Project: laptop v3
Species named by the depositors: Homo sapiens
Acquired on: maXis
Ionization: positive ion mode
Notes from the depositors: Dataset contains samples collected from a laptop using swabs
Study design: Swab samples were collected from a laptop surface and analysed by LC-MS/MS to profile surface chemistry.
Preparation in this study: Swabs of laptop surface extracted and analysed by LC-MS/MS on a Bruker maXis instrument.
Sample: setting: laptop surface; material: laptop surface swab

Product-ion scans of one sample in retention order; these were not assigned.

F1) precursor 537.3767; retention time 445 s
{"mz": [55.9895,182.9623,219.1371,233.1421,267.1257,317.2143,535.3573,535.3682,535.3835,537.3729],
 "h": [99,101,99,88,83,82,94,90,278,999]}

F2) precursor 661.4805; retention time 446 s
{"mz": [333.1614,407.2465,461.3015,505.3553,529.2831,549.3589,597.4069,658.4608,659.4568,661.4836],
 "h": [72,49,59,54,50,47,44,50,121,999]}

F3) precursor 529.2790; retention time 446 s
{"mz": [218.0464,305.1688,357.8197,361.2830,461.2963,462.3012,493.3723,526.3796,527.3973,529.2742],
 "h": [73,82,72,80,86,75,72,82,129,999]}

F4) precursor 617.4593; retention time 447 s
{"mz": [93.0732,233.0906,315.1495,317.1740,333.1637,361.1900,426.3462,517.4216,615.4271,617.4599],
 "h": [17,16,15,85,17,17,30,17,51,999]}

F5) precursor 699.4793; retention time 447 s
{"mz": [171.0992,313.2744,401.2323,402.2377,447.2670,681.4757,696.4850,697.4700,697.9727,699.4739],
 "h": [34,33,93,31,47,32,41,97,38,999]}

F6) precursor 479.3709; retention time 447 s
{"mz": [97.0593,135.0028,138.8702,183.8457,223.1313,224.1345,239.1282,390.3811,477.3556,479.3638],
 "h": [66,77,66,61,999,219,66,63,118,98]}

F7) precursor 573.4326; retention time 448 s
{"mz": [142.9399,241.0997,453.3665,454.3675,559.9181,571.2840,571.3199,571.3907,571.4023,573.4318],
 "h": [17,12,30,13,11,13,14,33,26,999]}

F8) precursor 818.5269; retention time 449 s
{"mz": [184.0682,365.1373,475.3235,479.3729,654.6003,655.5997,814.5447,815.5497,816.5460,818.5285],
 "h": [57,54,56,63,126,79,61,105,95,999]}

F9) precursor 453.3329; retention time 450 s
{"mz": [131.0828,135.0811,136.1138,163.0428,199.0044,212.1521,225.0934,244.8253,388.2616,453.3368],
 "h": [111,111,96,96,96,98,129,101,131,999]}

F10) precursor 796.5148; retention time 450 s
{"mz": [375.2772,453.3340,792.4673,792.5206,793.4371,793.5332,793.5497,794.4422,794.5292,796.5151],
 "h": [26,28,27,30,65,60,50,30,70,999]}

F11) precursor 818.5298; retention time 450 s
{"mz": [280.2616,365.1320,415.1357,636.5837,654.6085,796.5271,815.5558,816.4884,816.5503,818.5300],
 "h": [135,112,131,220,145,127,169,113,158,999]}

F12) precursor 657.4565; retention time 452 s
{"mz": [125.0947,213.1111,227.1296,307.1645,313.2635,383.2000,402.2246,541.4088,655.4542,657.4553],
 "h": [71,90,120,75,74,117,82,256,83,999]}

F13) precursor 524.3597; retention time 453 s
{"mz": [142.9386,163.1166,185.1258,191.1122,259.1424,480.3630,483.3421,521.3764,522.3812,524.3609],
 "h": [16,9,9,10,11,20,10,32,34,999]}

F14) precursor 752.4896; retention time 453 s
{"mz": [313.2747,353.2998,469.3137,748.5349,748.9744,749.4108,749.4916,749.9871,750.4111,752.4896],
 "h": [20,21,20,25,26,367,57,33,209,999]}

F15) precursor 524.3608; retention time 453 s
{"mz": [74.9548,123.0810,142.9395,301.1659,337.2750,467.3537,483.3434,522.3933,522.8181,524.3616],
 "h": [6,6,15,6,6,6,16,15,6,999]}

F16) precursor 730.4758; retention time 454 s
{"mz": [347.1754,417.2209,505.3585,575.3989,647.4653,661.3480,727.4540,727.5079,728.4954,730.4764],
 "h": [18,20,19,17,19,31,33,22,171,999]}

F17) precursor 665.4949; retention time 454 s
{"mz": [225.1039,267.1090,313.2726,353.2317,409.2686,523.3543,662.3536,662.4747,663.4590,665.4950],
 "h": [62,69,62,120,106,59,169,68,182,999]}

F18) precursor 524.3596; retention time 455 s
{"mz": [127.0210,142.9348,163.1068,313.2730,329.3399,383.3185,485.3479,521.3776,522.3898,524.3594],
 "h": [5,10,6,6,6,5,7,12,10,999]}

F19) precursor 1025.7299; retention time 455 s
{"mz": [505.3472,507.3555,519.3574,531.3666,545.3864,561.3657,995.0306,1021.7110,1023.7037,1025.7292],
 "h": [12,10,8,9,8,18,8,8,16,999]}

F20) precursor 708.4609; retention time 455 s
{"mz": [251.0919,365.1340,507.3640,704.4979,705.3810,705.4479,705.4849,706.3812,706.4483,708.4621],
 "h": [16,22,16,40,218,56,64,107,54,999]}

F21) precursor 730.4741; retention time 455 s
{"mz": [227.1283,471.2637,505.3474,647.4509,665.4887,666.5162,727.4841,727.5546,728.4942,730.4695],
 "h": [52,52,48,60,115,63,71,46,458,999]}

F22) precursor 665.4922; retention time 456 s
{"mz": [313.2725,353.2238,409.2523,447.2963,533.3851,662.4496,662.9490,663.3748,663.4656,665.4938],
 "h": [142,100,83,59,64,96,84,72,272,999]}

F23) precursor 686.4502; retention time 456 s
{"mz": [289.1566,389.2319,603.4298,649.9172,669.4775,683.4330,683.4822,684.4522,684.9439,686.4488],
 "h": [11,14,11,10,10,23,18,40,13,999]}

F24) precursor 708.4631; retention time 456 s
{"mz": [365.1398,401.2158,523.3691,704.5076,705.3827,705.4778,706.3801,706.4632,706.9603,708.4623],
 "h": [34,25,25,69,164,121,73,96,28,999]}

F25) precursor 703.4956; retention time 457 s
{"mz": [136.0882,211.0585,365.1326,401.2299,433.2518,451.2546,585.4299,700.4853,701.4894,703.4962],
 "h": [58,59,66,171,78,75,163,90,384,999]}

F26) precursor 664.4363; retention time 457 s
{"mz": [225.1115,227.1324,255.1590,353.2307,660.4729,661.3604,661.4648,662.3450,662.4644,664.4367],
 "h": [17,16,17,29,25,33,67,24,56,999]}

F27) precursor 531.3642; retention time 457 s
{"mz": [175.0816,247.1245,249.1078,263.0811,277.1380,416.7981,449.3347,529.3535,529.4122,531.3651],
 "h": [72,79,116,85,105,80,74,104,145,999]}

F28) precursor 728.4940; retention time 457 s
{"mz": [125.0922,387.2525,429.2600,648.4780,659.4654,665.4936,694.4478,725.5087,726.4902,728.4959],
 "h": [54,49,42,45,49,57,41,85,51,999]}

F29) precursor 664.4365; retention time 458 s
{"mz": [409.2554,419.2274,660.4820,660.9075,661.3628,661.4689,661.7277,662.3657,662.4499,664.4368],
 "h": [9,9,12,9,9,48,9,9,42,999]}

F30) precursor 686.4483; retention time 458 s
{"mz": [175.1132,317.1781,361.2009,385.2297,395.3580,435.2149,653.8741,683.4805,684.4825,686.4513],
 "h": [28,28,23,23,24,23,28,69,81,999]}

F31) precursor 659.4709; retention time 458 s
{"mz": [171.1129,293.2078,329.2431,359.2101,361.2339,403.2190,405.2285,656.4548,657.4531,659.4673],
 "h": [71,63,74,63,96,86,73,64,132,999]}

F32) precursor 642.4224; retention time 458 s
{"mz": [317.1709,318.1769,343.2215,347.2145,353.3044,639.4445,639.8842,640.4495,640.5244,642.4249],
 "h": [28,14,13,19,12,28,13,31,13,999]}

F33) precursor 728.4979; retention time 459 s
{"mz": [227.1206,233.1126,306.1868,415.2570,659.4565,664.9293,725.4415,725.4968,726.5052,728.4977],
 "h": [36,38,38,36,37,59,53,45,63,999]}

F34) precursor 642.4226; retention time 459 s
{"mz": [317.1699,333.1940,347.2161,389.2160,584.3920,638.9478,639.4374,640.4157,640.4724,642.4221],
 "h": [29,10,19,11,12,10,17,17,11,999]}

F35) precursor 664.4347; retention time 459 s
{"mz": [348.1678,351.2209,353.2285,363.2321,365.1320,600.4362,661.3579,661.4577,662.4673,664.4357],
 "h": [28,24,29,24,32,25,51,125,76,999]}

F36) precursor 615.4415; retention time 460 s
{"mz": [104.0041,317.1682,329.2519,347.2129,359.2127,361.1913,361.2290,415.2889,613.4104,615.4409],
 "h": [58,110,76,92,67,66,69,70,85,999]}

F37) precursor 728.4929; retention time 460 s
{"mz": [329.2442,401.2351,459.2979,490.3576,513.3391,642.4274,664.4323,725.4828,726.4982,728.4946],
 "h": [102,40,54,44,41,91,55,123,63,999]}

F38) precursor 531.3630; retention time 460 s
{"mz": [128.0831,159.1203,277.1414,291.1521,341.3075,417.2984,528.4010,529.3485,529.3965,531.3646],
 "h": [179,184,216,248,216,233,345,253,357,999]}

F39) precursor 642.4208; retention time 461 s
{"mz": [261.1090,317.1702,347.2130,477.3084,639.4420,640.3950,640.4058,640.4413,640.9043,642.4233],
 "h": [50,190,86,40,88,49,43,83,33,999]}

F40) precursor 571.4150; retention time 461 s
{"mz": [139.1507,237.0619,267.1699,279.1153,317.1324,319.1788,504.7061,568.7830,569.4072,571.4149],
 "h": [68,72,87,73,119,74,69,97,162,999]}

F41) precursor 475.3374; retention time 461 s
{"mz": [105.0728,153.0538,219.0973,221.1148,236.1290,259.1219,305.1707,365.1920,473.3717,475.3396],
 "h": [153,361,999,214,140,142,140,296,145,722]}

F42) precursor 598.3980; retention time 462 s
{"mz": [173.1035,299.1607,301.1763,318.1743,345.1973,345.2352,595.4174,595.7061,596.4153,598.3979],
 "h": [8,8,14,9,8,9,12,13,16,999]}

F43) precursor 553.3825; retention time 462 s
{"mz": [267.1194,319.2239,550.3771,550.8396,551.3896,553.3834],
 "h": [33,23,51,44,498,999]}

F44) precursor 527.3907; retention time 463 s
{"mz": [143.1508,162.0591,227.1223,261.1434,275.9559,485.3522,497.3636,525.3278,525.3751,527.3912],
 "h": [137,137,154,121,130,133,119,156,249,999]}

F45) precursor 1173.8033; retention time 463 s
{"mz": [237.8716,458.3200,549.3672,605.4021,623.4482,663.4863,664.4962,665.4757,735.4850,1173.8054],
 "h": [56,64,79,59,63,65,82,57,72,999]}

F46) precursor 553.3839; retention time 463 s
{"mz": [551.3921,553.3840],
 "h": [238,999]}

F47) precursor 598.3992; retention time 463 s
{"mz": [214.1616,301.1714,343.2016,465.8304,533.3684,560.3334,595.4281,595.5071,596.4334,598.3989],
 "h": [26,27,27,25,37,27,37,29,29,999]}

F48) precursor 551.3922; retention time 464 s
{"mz": [77.0508,138.1119,211.0958,267.1169,389.2398,436.4596,447.2851,548.4083,549.3790,551.3907],
 "h": [43,50,68,76,48,54,48,43,207,999]}

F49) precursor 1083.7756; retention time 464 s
{"mz": [551.3933,552.3851,554.3890,573.4175,589.4178,687.4359,1080.7194,1081.6837,1081.7279,1083.7748],
 "h": [38,17,14,24,16,14,14,19,21,999]}

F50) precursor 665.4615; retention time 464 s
{"mz": [211.0983,351.2103,352.2232,353.2314,407.2465,409.2255,662.4402,662.4578,663.4811,665.4634],
 "h": [138,114,89,106,96,231,139,86,596,999]}

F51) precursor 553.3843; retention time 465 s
{"mz": [551.3935,553.3840],
 "h": [65,999]}

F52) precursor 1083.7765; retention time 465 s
{"mz": [261.1537,277.1056,290.1472,334.1151,353.3056,551.3820,590.4223,1080.6948,1080.7565,1083.7759],
 "h": [11,11,9,9,8,10,10,10,9,999]}

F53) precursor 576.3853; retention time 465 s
{"mz": [317.1732,318.1765,319.1534,319.1913,321.1669,505.3423,573.4203,574.4162,574.8776,576.3883],
 "h": [103,44,30,27,44,29,94,40,27,999]}

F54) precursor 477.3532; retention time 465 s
{"mz": [78.8928,154.0591,209.1196,221.1407,293.2274,351.2640,365.1951,475.3365,475.3790,477.3554],
 "h": [90,106,97,92,92,94,209,117,150,999]}

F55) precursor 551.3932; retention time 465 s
{"mz": [155.0676,211.1344,245.1466,271.1571,311.2610,377.7129,389.2621,545.3597,549.3801,551.3950],
 "h": [260,235,318,248,239,260,256,330,648,999]}

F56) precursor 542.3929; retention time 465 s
{"mz": [173.1573,231.1966,259.1410,311.2115,317.1726,371.2370,429.2992,475.3422,540.3544,540.3876],
 "h": [999,292,272,479,608,245,370,306,415,265]}

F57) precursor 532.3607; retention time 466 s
{"mz": [226.9576,249.1124,251.1255,277.1365,355.3418,459.3350,495.3315,529.4113,530.4047,532.3607],
 "h": [14,19,18,26,11,14,20,17,13,999]}

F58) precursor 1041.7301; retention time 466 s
{"mz": [226.9537,317.1721,335.2573,488.2801,531.3690,573.4105,589.4021,613.3967,1039.6910,1041.7278],
 "h": [26,26,25,23,25,44,33,22,42,999]}

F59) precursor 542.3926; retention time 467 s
{"mz": [173.1537,231.1985,243.1766,317.1732,387.2779,429.2790,510.3366,511.3487,539.3912,540.4146],
 "h": [805,654,683,999,446,798,546,597,611,474]}

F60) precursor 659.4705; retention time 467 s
{"mz": [223.1548,346.2433,391.2095,401.2280,405.2268,407.2415,417.2209,603.0002,657.4619,659.4684],
 "h": [76,53,70,93,58,75,62,57,165,999]}

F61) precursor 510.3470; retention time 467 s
{"mz": [124.8282,199.1229,209.1183,467.3463,468.3535,476.4236,507.3628,508.3885,508.6843,510.3467],
 "h": [14,14,20,43,39,14,38,38,15,999]}

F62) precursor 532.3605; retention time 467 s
{"mz": [105.0682,251.1245,277.1402,279.1619,407.3143,447.3368,516.3372,529.4098,530.3920,532.3592],
 "h": [24,30,53,42,20,24,17,55,18,999]}

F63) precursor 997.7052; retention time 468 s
{"mz": [191.1043,489.3487,505.3843,519.3608,533.3895,534.3741,993.6683,995.6651,995.7209,997.7029],
 "h": [19,21,18,18,69,39,21,35,20,999]}

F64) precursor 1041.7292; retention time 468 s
{"mz": [317.1732,318.1799,573.4030,574.4203,575.4130,576.4138,577.4208,1038.6207,1039.7327,1041.7288],
 "h": [246,101,171,85,99,90,126,83,245,999]}

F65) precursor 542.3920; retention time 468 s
{"mz": [173.1549,303.1579,317.1744,318.1753,510.3480,510.8518,539.3978,540.3458,540.4084,542.3892],
 "h": [252,149,179,184,999,414,222,197,146,242]}

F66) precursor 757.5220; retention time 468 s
{"mz": [226.9505,365.1373,366.1387,367.1441,413.2668,753.5263,754.5483,755.4424,755.5339,757.5201],
 "h": [93,751,174,74,82,77,187,88,166,999]}

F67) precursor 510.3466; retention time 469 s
{"mz": [69.0223,258.1480,443.3011,467.3527,468.3487,469.3458,507.3518,508.3513,508.3907,510.3488],
 "h": [19,19,25,98,52,24,37,37,24,999]}

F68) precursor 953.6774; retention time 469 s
{"mz": [233.1162,234.1163,235.1276,483.3461,489.3537,490.3584,491.3694,949.6797,950.6317,953.6769],
 "h": [558,55,35,32,631,260,69,27,28,999]}

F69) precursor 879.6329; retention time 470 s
{"mz": [158.9600,233.1158,234.1188,483.3491,489.3552,490.3635,492.3704,809.5428,813.5377,877.5855],
 "h": [141,999,158,158,786,419,129,121,264,237]}

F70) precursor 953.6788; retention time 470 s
{"mz": [233.1160,477.3531,489.3540,490.3598,491.3697,492.3658,633.4202,950.6319,951.6384,953.6793],
 "h": [443,56,189,91,108,42,33,29,34,999]}

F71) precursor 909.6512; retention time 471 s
{"mz": [226.9545,447.3484,489.3473,597.4286,633.3950,905.6414,906.6157,907.6151,907.8943,909.6509],
 "h": [21,14,17,13,12,12,17,21,14,999]}

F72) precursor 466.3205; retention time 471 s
{"mz": [108.0569,153.1305,195.1371,213.1513,231.1519,301.1255,362.2538,426.3333,464.3586,466.3225],
 "h": [70,70,107,117,63,69,65,76,88,999]}

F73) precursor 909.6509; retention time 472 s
{"mz": [233.1175,489.3563,586.3488,600.4152,613.4040,615.4192,649.4256,905.6418,907.5980,909.6502],
 "h": [28,26,20,19,19,30,28,20,37,999]}

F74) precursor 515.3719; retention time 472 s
{"mz": [157.1035,233.1161,233.2639,234.1179,235.1305,261.1441,262.1433,282.1785,513.3433,515.3724],
 "h": [53,999,58,124,99,340,119,61,69,374]}

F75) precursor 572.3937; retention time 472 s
{"mz": [202.1275,249.1294,315.1583,317.1706,319.1336,319.1830,320.1776,400.2426,513.4102,569.4114],
 "h": [624,462,662,837,450,443,443,743,999,749]}

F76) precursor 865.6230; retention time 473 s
{"mz": [329.1931,345.2148,371.1518,373.2051,463.3405,549.4190,861.5747,863.0235,863.5749,865.6234],
 "h": [12,11,12,15,15,12,12,17,22,999]}

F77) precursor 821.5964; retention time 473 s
{"mz": [187.0381,335.2083,349.2166,477.3500,548.4202,594.5569,818.5388,818.5911,819.5566,821.5961],
 "h": [12,12,14,26,14,13,15,23,35,999]}

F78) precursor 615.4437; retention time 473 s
{"mz": [261.1447,317.1702,333.1687,347.2202,557.4349,558.4454,583.3804,612.4516,613.4330,615.4429],
 "h": [42,42,42,51,156,123,44,69,42,999]}

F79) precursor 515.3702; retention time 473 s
{"mz": [111.0789,233.1152,234.1187,235.1290,259.1455,261.1459,262.1491,391.3320,513.3946,515.3696],
 "h": [75,363,88,78,47,999,282,52,53,68]}

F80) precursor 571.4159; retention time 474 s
{"mz": [147.0432,315.0538,315.1587,317.1738,359.7781,513.4100,514.4147,515.4109,569.4078,571.4152],
 "h": [34,28,89,43,26,95,55,43,60,999]}

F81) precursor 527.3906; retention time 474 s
{"mz": [155.0611,173.1350,339.1346,468.8915,469.3917,524.3881,524.5332,525.3588,525.3977,527.3915],
 "h": [37,33,36,34,63,44,36,45,38,999]}

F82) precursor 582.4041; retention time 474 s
{"mz": [233.1147,261.1421,513.3254,515.3629,517.3804,518.3875,579.4196,580.4113,580.8921,582.4031],
 "h": [10,9,7,9,13,7,13,14,7,999]}

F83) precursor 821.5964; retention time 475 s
{"mz": [261.1459,310.1743,337.2044,365.1323,439.2310,562.3219,712.4858,817.5487,819.5775,821.5972],
 "h": [15,11,13,13,12,11,12,13,19,999]}

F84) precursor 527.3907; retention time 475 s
{"mz": [173.0830,304.7350,469.3881,470.3855,510.1560,511.3964,524.3310,525.3739,525.4087,527.3924],
 "h": [43,53,131,59,49,43,54,67,67,999]}

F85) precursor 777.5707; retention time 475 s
{"mz": [261.1473,269.1285,517.3885,518.2942,519.2866,521.3134,621.4505,774.5352,775.5325,777.5716],
 "h": [13,10,11,18,14,9,9,15,32,999]}

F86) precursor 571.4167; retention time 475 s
{"mz": [115.1159,173.1527,185.1364,315.1600,317.1703,339.2651,427.3175,457.3230,569.4027,571.4153],
 "h": [104,145,101,116,346,117,102,135,276,999]}

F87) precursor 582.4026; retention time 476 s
{"mz": [579.4185,582.4037],
 "h": [6,999]}

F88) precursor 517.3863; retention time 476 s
{"mz": [97.0649,233.1141,261.1457,262.1494,515.3612,517.3880],
 "h": [41,56,999,172,53,327]}

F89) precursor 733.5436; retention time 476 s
{"mz": [291.2040,337.1076,401.2187,443.1853,476.2797,533.3866,729.4982,730.5432,731.5081,733.5425],
 "h": [8,7,9,7,10,7,21,12,23,999]}

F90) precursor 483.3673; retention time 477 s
{"mz": [195.0993,201.0264,208.1194,229.0923,299.8766,440.3975,462.3730,480.3971,481.2517,483.3662],
 "h": [67,69,67,66,104,118,84,74,101,999]}

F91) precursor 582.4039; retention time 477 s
{"mz": [581.3973,582.3204,582.4040],
 "h": [15,5,999]}

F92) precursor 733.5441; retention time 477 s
{"mz": [336.1949,377.2199,475.3134,561.3455,665.4986,729.4982,731.4777,731.5263,732.0311,733.5424],
 "h": [8,9,10,10,8,11,22,15,9,999]}

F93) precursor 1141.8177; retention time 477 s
{"mz": [173.1662,226.9536,362.9271,430.9013,617.4786,645.4772,1075.6538,1139.2897,1139.8052,1141.8164],
 "h": [13,33,11,21,12,13,12,16,35,999]}

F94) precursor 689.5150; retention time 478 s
{"mz": [251.0939,289.1505,361.2309,390.2243,433.2170,616.4558,679.1465,686.4792,687.4965,689.5165],
 "h": [9,11,12,8,19,10,8,9,46,999]}

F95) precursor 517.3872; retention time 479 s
{"mz": [261.1460,262.1485,515.3646,517.3863],
 "h": [999,218,47,508]}

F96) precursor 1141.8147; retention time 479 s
{"mz": [158.9622,227.9607,511.8900,559.3928,619.4006,634.4362,663.4590,1138.7339,1139.7937,1141.8156],
 "h": [19,14,15,16,14,14,15,26,27,999]}

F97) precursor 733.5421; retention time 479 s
{"mz": [235.1412,335.1692,401.2297,491.3713,663.4865,729.5102,730.5114,731.4693,731.5174,733.5424],
 "h": [43,38,36,44,58,81,63,94,212,999]}

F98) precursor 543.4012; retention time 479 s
{"mz": [163.0733,198.0715,215.1372,261.1443,262.1523,383.3263,399.7793,457.3203,541.4108,543.3979],
 "h": [178,163,140,999,301,204,155,194,140,372]}

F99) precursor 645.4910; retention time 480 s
{"mz": [159.1459,307.2002,363.2133,391.2079,391.2427,590.8768,642.4535,643.3739,643.4738,645.4901],
 "h": [6,6,8,6,6,7,6,6,62,999]}

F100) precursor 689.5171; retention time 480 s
{"mz": [267.1178,333.1738,361.2314,431.2060,433.2136,435.2225,685.4898,686.4807,687.4909,689.5165],
 "h": [21,21,40,27,31,21,20,87,75,999]}

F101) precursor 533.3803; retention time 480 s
{"mz": [154.1362,169.0874,249.1056,277.1411,279.1563,413.9857,468.0515,468.4431,531.3857,533.3799],
 "h": [45,40,54,70,147,45,42,41,104,999]}

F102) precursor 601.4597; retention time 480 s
{"mz": [317.1725,319.1920,345.2016,346.2058,347.2179,533.3765,534.3896,598.4108,599.4315,601.4641],
 "h": [27,12,101,19,13,15,13,15,23,999]}

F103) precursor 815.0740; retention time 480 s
{"mz": [158.9642,162.1021,226.9490,391.2528,697.4655,701.4914,811.5618,812.5661,812.6209,815.0714],
 "h": [26,26,32,26,26,27,50,39,35,999]}

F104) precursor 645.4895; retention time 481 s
{"mz": [99.9005,307.1617,317.1731,347.2192,363.2139,391.2361,393.2177,642.4633,643.4682,645.4888],
 "h": [21,25,23,50,29,31,35,37,92,999]}

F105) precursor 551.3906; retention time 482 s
{"mz": [188.0507,239.1212,271.1538,313.2805,383.3087,442.1180,508.0050,548.3815,549.4173,551.3885],
 "h": [46,65,79,49,46,54,42,59,81,999]}

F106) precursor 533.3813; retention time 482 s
{"mz": [223.1289,249.1087,275.1313,277.1375,449.2821,466.3792,489.0651,508.6595,531.4001,533.3798],
 "h": [30,46,37,25,25,25,29,25,29,999]}

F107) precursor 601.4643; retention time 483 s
{"mz": [111.0891,151.1120,317.1743,343.1888,345.2042,346.2043,535.3903,598.4329,599.4459,601.4641],
 "h": [17,19,19,32,85,33,21,40,191,999]}

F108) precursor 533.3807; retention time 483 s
{"mz": [167.0661,223.1311,275.1265,283.1669,337.1994,427.2267,449.2824,516.8274,531.3748,533.3787],
 "h": [26,24,79,24,30,25,44,27,83,999]}

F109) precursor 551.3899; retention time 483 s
{"mz": [115.0621,159.1257,239.1240,240.1249,295.1540,296.1526,313.2746,548.3959,549.4062,551.3881],
 "h": [51,48,199,49,98,52,48,65,85,999]}

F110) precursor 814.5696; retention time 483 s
{"mz": [489.2453,561.4147,611.4307,745.4675,755.5073,810.5757,811.0378,811.5778,812.5273,814.5701],
 "h": [25,24,22,24,30,30,29,54,25,999]}

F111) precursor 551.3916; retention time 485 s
{"mz": [151.1145,183.0964,239.1219,269.2124,295.1578,327.2795,415.2740,548.4497,549.4006,551.3917],
 "h": [114,96,393,100,104,119,106,140,350,999]}

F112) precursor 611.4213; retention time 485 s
{"mz": [137.1388,411.3585,421.2718,578.5098,581.3879,608.4520,608.7495,609.0905,609.4291,611.4228],
 "h": [13,15,13,13,13,44,76,78,44,999]}

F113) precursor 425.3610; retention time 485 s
{"mz": [92.1222,105.0675,129.0714,163.1624,189.1792,275.2697,304.3774,353.2193,398.7984,425.3607],
 "h": [28,24,26,25,25,26,26,28,24,999]}

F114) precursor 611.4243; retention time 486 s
{"mz": [174.1727,603.7520,607.4612,608.4597,608.7532,609.0847,609.3109,609.4292,609.7616,611.4254],
 "h": [7,8,8,9,17,39,11,27,10,999]}

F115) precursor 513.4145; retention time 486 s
{"mz": [105.0823,135.1276,209.1599,241.1773,299.3471,345.2373,389.0188,464.8359,511.3929,513.4140],
 "h": [46,45,45,54,45,48,49,56,96,999]}

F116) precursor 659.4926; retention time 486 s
{"mz": [233.0755,375.2124,401.1819,401.2303,402.2309,403.2461,404.2537,405.2280,657.4833,659.4886],
 "h": [132,169,115,515,191,999,215,152,890,523]}

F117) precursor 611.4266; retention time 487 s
{"mz": [603.4449,608.4441,608.7539,609.0870,609.4251,609.7507,611.4279],
 "h": [5,6,13,12,8,6,999]}

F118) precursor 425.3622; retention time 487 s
{"mz": [119.0905,135.0770,147.1168,159.1174,161.1337,191.1512,213.1621,393.3587,411.3614,425.3595],
 "h": [45,42,45,49,63,45,76,45,76,999]}
